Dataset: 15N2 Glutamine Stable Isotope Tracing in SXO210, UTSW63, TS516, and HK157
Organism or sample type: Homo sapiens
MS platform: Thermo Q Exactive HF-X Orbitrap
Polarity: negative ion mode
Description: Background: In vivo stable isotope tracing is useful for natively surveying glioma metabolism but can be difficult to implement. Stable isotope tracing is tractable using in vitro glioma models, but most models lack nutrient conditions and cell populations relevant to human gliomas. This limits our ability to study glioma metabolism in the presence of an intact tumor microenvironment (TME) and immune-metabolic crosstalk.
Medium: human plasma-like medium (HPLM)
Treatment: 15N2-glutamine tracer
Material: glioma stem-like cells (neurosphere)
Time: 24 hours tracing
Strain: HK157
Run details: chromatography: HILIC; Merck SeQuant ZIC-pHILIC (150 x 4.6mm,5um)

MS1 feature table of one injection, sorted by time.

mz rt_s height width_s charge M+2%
112.896 461 3.3e5 10 - -
158.040 461 1.9e5 9 - -
290.088 461 1.8e5 7 - -
174.953 461 1.8e5 6 - -
133.988 461 1.6e5 13 - -
166.860 461 1.6e5 6 - -
329.030 461 1.2e5 8 - -
168.857 461 1.2e5 10 - -
173.056 461 1.1e5 11 - -
302.017 461 1.1e5 10 - -
96.015 461 1.0e5 9 - -
328.925 461 1.0e5 9 - -
320.006 461 9.8e4 5 - -
154.880 461 8.2e4 9 - -
326.064 461 7.9e4 6 - -
190.039 461 7.9e4 9 - -
155.059 461 6.5e4 7 - -
228.813 461 5.8e4 6 - -
138.875 461 4.7e4 5 - -
152.886 461 4.6e4 8 - -
191.020 461 4.1e4 16 - -
214.009 461 3.6e4 9 - -
135.045 461 3.4e4 80 - -
286.912 462 7.5e5 10 - -
130.889 462 5.9e5 8 - -
234.931 462 3.8e5 9 - -
224.040 462 2.9e5 10 - -
87.009 462 2.8e5 6 - -
144.869 462 2.6e5 7 - -
288.120 462 1.7e5 8 - -
165.040 462 1.5e5 8 - -
292.891 462 1.2e5 7 - -
200.950 462 1.1e5 7 - -
112.897 462 1.0e5 13 - -
171.031 462 7.7e4 32 - -
197.958 463 7.3e5 9 - -
329.922 463 5.9e5 10 - -
259.920 463 5.3e5 9 - -
128.892 463 4.9e5 8 - -
311.912 463 4.5e5 9 - -
302.928 463 3.5e5 8 - -
260.917 463 3.0e5 9 - -
379.909 463 2.7e5 9 - -
75.009 463 2.6e5 35 - -
146.866 463 2.3e5 7 - -
434.892 463 2.1e5 10 1 33
246.057 463 2.0e5 11 - -
356.915 463 1.8e5 8 - -
275.935 463 1.7e5 11 - -
87.972 463 1.6e5 6 - -
195.976 463 1.3e5 6 - -
242.961 463 1.3e5 6 - -
193.979 463 1.2e5 5 - -
303.927 463 9.0e4 7 - -
89.969 463 8.3e4 6 - -
384.830 463 8.3e4 54 - -
278.928 463 8.0e4 6 - -
144.970 463 7.2e4 7 - -
544.846 463 3.9e4 5 - -
276.931 464 5.9e5 9 - -
380.905 464 5.0e5 8 1 20
94.990 464 4.7e5 7 - -
117.019 464 3.3e5 16 - -
142.973 464 2.8e5 7 - -
96.987 464 1.6e5 10 - -
74.940 464 1.5e5 6 - -
278.938 464 1.1e5 7 - -
286.879 464 1.1e5 6 - -
441.871 464 1.0e5 6 - -
362.894 464 1.0e5 8 - -
277.931 464 9.6e4 7 - -
384.986 464 7.9e4 20 - -
309.095 465 4.9e5 8 - -
234.981 465 3.0e5 230 - -
140.976 465 2.9e5 7 - -
396.864 465 2.8e5 10 - -
440.872 465 2.2e5 7 - -
335.902 465 1.8e5 7 - -
338.894 465 1.6e5 7 - -
165.837 465 1.6e5 9 - -
315.904 465 1.4e5 7 - -
131.035 465 1.4e5 14 - -
484.879 465 1.2e5 6 - -
196.065 465 1.1e5 16 - -
125.946 465 9.8e4 5 - -
385.113 465 9.4e4 20 - -
384.833 465 8.6e4 21 - -
106.981 465 5.6e4 6 - -
73.970 465 3.9e4 23 - -
209.934 466 7.0e5 9 - -
283.029 466 6.6e5 11 - -
346.891 466 6.3e5 9 1 40
254.938 466 6.2e5 9 - -
331.071 466 5.9e5 9 - -
135.945 466 4.1e5 11 - -
406.902 466 3.9e5 10 1 15
251.945 466 2.8e5 9 - -
102.019 466 2.8e5 16 - -
199.953 466 2.8e5 9 - -
343.994 466 2.7e5 6 - -
285.989 466 2.6e5 14 - -
212.928 466 2.1e5 6 - -
231.018 466 2.1e5 8 - -
211.931 466 2.1e5 9 - -
134.894 466 1.8e5 15 - -
318.010 466 1.8e5 11 - -
137.940 466 1.8e5 10 - -
233.924 466 1.5e5 7 - -
125.004 466 1.5e5 7 - -
301.931 466 1.5e5 7 - -
282.033 466 1.5e5 10 - -
272.088 466 1.3e5 10 - -
159.984 466 1.0e5 6 - -
78.959 466 9.3e4 5 - -
169.098 466 9.3e4 3 - -
127.015 466 8.8e4 90 - -
248.054 466 8.4e4 11 - -
103.040 466 7.4e4 16 - -
304.924 466 7.2e4 7 - -
184.984 466 6.6e4 14 - -
88.005 466 5.9e4 11 - -
77.587 466 4.1e4 10 - -
218.033 468 6.9e5 5 1 -
129.032 468 6.2e5 5 - -
182.035 468 5.5e5 7 - -
181.038 468 5.2e5 5 - -
403.095 468 5.0e5 5 - -
249.022 468 4.9e5 5 - -
174.964 468 4.9e5 7 - -
183.032 468 4.4e5 8 - -
306.076 468 4.0e5 7 - -
125.006 468 3.6e5 6 - -
214.974 468 3.2e5 6 - -
112.999 468 2.8e5 45 - -
199.937 468 2.5e5 6 - -
379.135 468 2.3e5 5 - -
183.035 468 2.2e5 3 - -
321.966 468 2.1e5 6 - -
261.073 468 2.1e5 9 - -
315.041 468 2.0e5 9 - -
115.999 468 2.0e5 5 - -
293.175 468 1.9e5 9 - -
224.851 468 1.8e5 18 - -
333.915 468 1.8e5 10 - -
111.947 468 1.8e5 5 - -
185.029 468 1.8e5 7 - -
142.051 468 1.7e5 14 - -
116.035 468 1.7e5 27 - -
176.961 468 1.7e5 9 - -
215.039 468 1.7e5 11 - -
215.092 468 1.7e5 9 - -
313.857 468 1.6e5 5 - -
173.968 468 1.5e5 8 - -
217.027 468 1.5e5 7 - -
81.953 468 1.5e5 6 - -
351.976 468 1.4e5 6 - -
315.854 468 1.4e5 7 - -
184.032 468 1.3e5 8 - -
168.836 468 1.3e5 6 - -
89.026 468 1.2e5 9 - -
157.050 468 1.0e5 6 - -
329.831 468 1.0e5 7 - -
331.828 468 9.6e4 6 - -
389.787 468 9.6e4 8 - -
334.912 468 9.5e4 11 - -
241.921 468 9.5e4 6 - -
105.019 468 9.4e4 8 - -
299.880 468 9.3e4 7 - -
391.784 468 9.3e4 5 - -
255.898 468 8.5e4 7 - -
132.030 468 8.0e4 13 - -
86.025 468 7.7e4 23 - -
309.170 468 7.3e4 21 - -
257.895 468 7.1e4 6 - -
300.891 468 7.1e4 15 - -
138.019 468 6.9e4 39 - -
185.118 468 6.5e4 27 - -
127.053 468 6.3e4 6 - -
205.027 468 6.1e4 10 - -
387.789 468 5.5e4 7 - -
353.973 468 4.9e4 6 - -
77.631 468 4.5e4 13 - -
316.054 469 7.5e5 5 - -
124.033 469 6.6e5 7 - -
132.954 469 6.0e5 6 - -
173.081 469 3.7e5 5 - -
292.058 469 1.9e5 5 - -
405.092 469 1.8e5 3 - -
373.812 469 1.6e5 8 - -
224.853 469 1.5e5 15 - -
367.105 469 1.4e5 8 - -
239.924 469 1.3e5 7 - -
341.108 469 1.3e5 11 - -
378.097 469 1.2e5 7 - -
243.029 469 1.2e5 8 - -
150.889 469 1.2e5 16 - -
327.181 469 1.1e5 11 - -
299.965 469 1.1e5 18 - -
402.895 469 9.8e4 5 - -
404.892 469 9.7e4 5 - -
371.815 469 9.2e4 6 - -
126.031 469 7.6e4 54 - -
144.030 469 5.1e4 22 - -
323.037 470 3.9e5 9 1 -
294.052 470 1.3e5 5 - -
293.055 470 1.1e5 5 - -
134.047 470 1.0e5 7 - -
103.066 470 8.4e4 8 - -
295.042 470 8.2e4 9 - -
102.069 470 8.0e4 8 - -
96.976 470 6.8e4 21 - -
540.053 471 7.1e5 10 - -
282.778 471 7.3e4 6 - -
111.009 471 5.9e4 21 - -
576.030 471 5.9e4 7 - -
201.077 471 5.6e4 13 - -
221.988 471 5.6e4 7 - -
155.037 471 5.4e4 9 - -
326.122 471 5.4e4 6 - -
202.037 471 4.7e4 61 - -
720.061 471 4.1e4 9 - -
135.045 471 3.9e4 25 - -
263.973 471 3.9e4 7 - -
187.061 471 3.4e4 10 - -
87.045 472 4.8e5 8 - -
541.049 472 1.6e5 9 - -
218.994 472 1.1e5 7 - -
542.047 472 1.1e5 11 - -
145.065 472 1.1e5 9 - -
260.979 472 8.5e4 7 - -
325.125 472 5.2e4 5 - -
346.993 472 4.3e4 6 - -
126.032 472 3.6e4 6 - -
203.020 473 7.3e5 8 - -
204.017 473 7.0e5 8 1 30
316.104 473 1.8e5 7 - -
205.017 473 1.7e5 9 - -
219.991 473 1.5e5 8 - -
220.988 473 1.5e5 8 - -
662.101 473 8.0e4 10 - -
261.976 473 7.9e4 7 - -
148.063 473 7.2e4 6 - -
230.039 473 6.7e4 5 - -
327.119 473 5.5e4 7 - -
384.985 473 5.4e4 8 - -
156.991 474 7.5e5 40 - -
315.107 474 2.6e5 6 - -
119.947 474 1.9e5 13 - -
115.040 474 1.8e5 349 - -
156.001 474 1.7e5 44 - -
314.110 474 1.4e5 7 - -
168.041 474 1.3e5 6 - -
167.043 474 1.1e5 7 - -
317.101 474 9.2e4 6 - -
227.065 474 7.9e4 5 - -
231.036 474 7.2e4 5 - -
313.113 474 6.0e4 5 - -
159.031 474 4.9e4 13 - -
120.035 474 4.1e4 8 - -
349.022 474 3.6e4 51 - -
134.925 474 3.5e4 7 - -
229.058 476 6.8e4 9 - -
168.031 476 5.9e4 42 - -
269.212 476 4.6e4 14 - -
164.994 476 4.4e4 22 - -
182.020 476 4.3e4 21 - -
174.992 476 3.7e4 19 - -
208.878 476 3.4e4 12 - -
95.980 477 8.5e4 64 - -
301.091 477 6.5e4 7 - -
228.062 477 5.2e4 7 - -
116.928 477 4.6e4 9 - -
85.004 477 4.4e4 37 - -
208.990 477 3.6e4 13 - -
101.079 477 3.6e4 13 - -
385.110 478 7.1e4 46 - -
300.094 478 6.3e4 6 - -
146.966 478 4.9e4 10 - -
299.097 478 4.7e4 7 - -
222.937 478 4.2e4 13 - -
137.024 478 3.8e4 23 - -
318.876 479 4.0e4 13 - -
189.004 480 7.3e5 7 - -
132.043 480 5.6e5 8 - -
113.035 480 4.2e5 8 - -
114.019 480 2.7e5 10 - -
191.002 480 2.2e5 7 - -
285.081 480 1.7e5 6 - -
216.023 480 1.1e5 7 - -
316.879 480 9.9e4 8 - -
190.002 480 9.1e4 7 - -
114.032 480 8.3e4 7 - -
74.962 480 6.2e4 24 - -
204.978 480 6.1e4 8 - -
311.109 480 5.3e4 8 - -
165.058 480 4.9e4 16 - -
286.078 480 4.9e4 5 - -
278.929 480 4.3e4 16 - -
337.898 480 4.2e4 15 - -
321.028 480 3.4e4 23 - -
278.903 480 3.4e4 8 - -
116.972 481 3.9e5 14 - -
243.029 481 1.8e5 9 - -
213.049 481 1.6e5 7 - -
153.028 481 1.5e5 8 - -
118.969 481 1.4e5 12 - -
262.955 481 8.3e4 16 - -
238.910 481 6.7e4 13 - -
235.031 481 5.5e4 6 - -
196.900 481 4.4e4 8 - -
335.902 481 3.9e4 15 - -
226.961 481 3.8e4 5 - -
302.947 481 3.8e4 7 - -
251.005 481 3.5e4 8 - -
231.018 483 5.2e5 8 1 -
232.924 483 4.0e5 14 - -
286.912 483 3.3e5 13 - -
76.970 483 2.5e5 39 - -
235.953 483 2.3e5 17 - -
173.957 483 1.8e5 19 - -
174.954 483 1.4e5 15 - -
220.944 483 1.2e5 12 - -
340.924 483 1.1e5 13 - -
131.983 483 8.9e4 5 - -
246.981 483 7.7e4 14 - -
305.011 483 7.2e4 8 - -
287.911 483 5.8e4 8 - -
204.970 483 5.3e4 12 - -
155.947 483 5.2e4 12 - -
75.022 483 5.2e4 5 - -
223.020 483 4.6e4 13 - -
236.918 483 4.5e4 8 - -
268.901 483 4.5e4 9 - -
418.901 483 4.4e4 13 - -
302.890 483 4.0e4 12 - -
310.902 483 3.9e4 10 - -
362.906 483 3.7e4 7 - -
204.913 483 3.7e4 14 - -
154.947 484 5.2e5 16 - -
232.979 484 1.9e5 14 - -
288.909 484 1.4e5 13 - -
336.898 484 1.4e5 20 - -
242.052 484 8.6e4 21 - -
313.931 484 6.8e4 14 - -
230.032 484 6.7e4 80 - -
96.977 484 6.4e4 21 - -
156.028 484 6.4e4 7 - -
233.924 484 6.4e4 14 - -
168.993 484 5.2e4 10 - -
220.887 484 4.8e4 16 - -
254.961 484 4.7e4 17 - -
210.938 484 3.9e4 12 - -
292.891 484 3.8e4 10 - -
356.898 484 3.6e4 9 - -
234.921 485 5.6e4 17 - -
189.077 485 5.2e4 15 - -
133.004 485 3.4e4 6 - -
142.004 485 3.3e4 19 - -
182.032 486 1.2e5 9 - -
114.056 486 6.7e4 39 - -
94.998 486 4.2e4 19 - -
423.973 486 3.9e4 8 - -
180.952 486 3.9e4 12 - -
237.091 486 3.5e4 14 - -
118.951 486 3.4e4 17 - -
154.026 487 5.6e5 14 - -
122.985 487 2.3e5 8 - -
218.035 487 1.7e5 6 - -
178.972 487 1.1e5 9 - -
95.976 487 1.0e5 9 - -
305.044 487 9.1e4 13 - -
204.988 487 7.1e4 7 - -
246.020 487 4.1e4 5 - -
141.048 487 3.5e4 19 - -
203.067 488 3.8e5 32 - -
182.059 488 2.7e5 9 - -
244.059 488 1.6e5 7 - -
401.991 488 1.5e5 10 - -
386.017 488 1.4e5 10 - -
533.106 488 6.7e4 5 - -
381.988 488 6.7e4 8 - -
138.982 488 6.3e4 7 - -
220.032 488 5.7e4 8 - -
189.013 488 5.5e4 7 - -
241.012 488 5.3e4 6 - -
275.054 488 4.9e4 8 - -
116.071 488 4.3e4 20 - -
231.098 488 4.2e4 8 - -
432.043 488 4.0e4 6 - -
256.991 488 3.8e4 21 - -
350.040 490 2.6e5 9 - -
284.098 490 2.0e5 8 - -
273.086 490 1.9e5 8 - -
161.994 490 1.8e5 8 - -
278.000 490 1.8e5 8 - -
231.059 490 1.7e5 6 - -
346.055 490 1.7e5 10 - -
105.032 490 1.4e5 7 - -
254.078 490 1.4e5 8 - -
228.099 490 1.1e5 8 - -
